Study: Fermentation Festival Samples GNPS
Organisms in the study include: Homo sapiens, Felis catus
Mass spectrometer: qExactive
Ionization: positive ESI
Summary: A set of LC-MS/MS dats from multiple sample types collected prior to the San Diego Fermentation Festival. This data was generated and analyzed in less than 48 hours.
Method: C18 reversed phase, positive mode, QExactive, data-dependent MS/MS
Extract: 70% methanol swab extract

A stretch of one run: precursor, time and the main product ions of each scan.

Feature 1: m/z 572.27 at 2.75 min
<mass_to_charge>151.0752 161.0596 163.0751 167.0701 179.0701 181.0857 193.0857 233.1169 323.1269 355.1532</mass_to_charge>
<y>5 6 25 100 5 10 34 6 5 9</y>

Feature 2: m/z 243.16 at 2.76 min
<mass_to_charge>105.0701 107.0858 111.0806 123.1169 133.1010 137.1323 147.1166 165.1273 183.1378 207.1373</mass_to_charge>
<y>33 32 44 48 34 44 41 57 100 33</y>

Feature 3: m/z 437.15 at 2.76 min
<mass_to_charge>147.0438 191.0337 227.0584 245.0692 263.0797 267.0536 269.0490 283.0254 315.1115 437.1483</mass_to_charge>
<y>5 13 22 100 55 10 4 6 7 19</y>

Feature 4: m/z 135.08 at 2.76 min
<mass_to_charge>105.0702 107.0494 107.0857 109.0649 115.0544 117.0701 119.0857 135.0803</mass_to_charge>
<y>10 12 79 4 3 13 5 100</y>

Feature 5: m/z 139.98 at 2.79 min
<mass_to_charge>116.9663 122.1046 139.9820</mass_to_charge>
<y>100 6 68</y>

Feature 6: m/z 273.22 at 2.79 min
<mass_to_charge>105.0337 160.1330 163.0391 199.1805 220.9922 247.0076 261.0231</mass_to_charge>
<y>20 100 4 7 22 29 4</y>

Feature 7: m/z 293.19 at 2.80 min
<mass_to_charge>120.0809 146.1174 194.1173 219.1485</mass_to_charge>
<y>100 19 70 5</y>

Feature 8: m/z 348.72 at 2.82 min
<mass_to_charge>102.0678 105.0339 124.0810 131.0706 133.0859 144.1017 177.1128</mass_to_charge>
<y>40 7 21 6 100 11 22</y>

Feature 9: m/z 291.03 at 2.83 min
<mass_to_charge>104.0530 105.0337 116.9664 160.1329 163.1117 220.9920 247.0076 261.0230 273.0230 291.0336</mass_to_charge>
<y>6 27 6 8 5 40 100 11 51 46</y>

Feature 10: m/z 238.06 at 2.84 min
<mass_to_charge>105.0337 149.0596 150.9839 182.9737 194.9734 212.9841 215.0391 220.9893</mass_to_charge>
<y>100 57 18 6 4 19 4 9</y>

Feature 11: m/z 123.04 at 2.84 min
<mass_to_charge>105.0338</mass_to_charge>
<y>100</y>

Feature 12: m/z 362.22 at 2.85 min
<mass_to_charge>102.0679 105.0340 120.0809 124.0809 133.0859 149.0591 150.0632 177.1127 194.1180 267.0539</mass_to_charge>
<y>50 13 36 16 100 13 6 15 7 6</y>
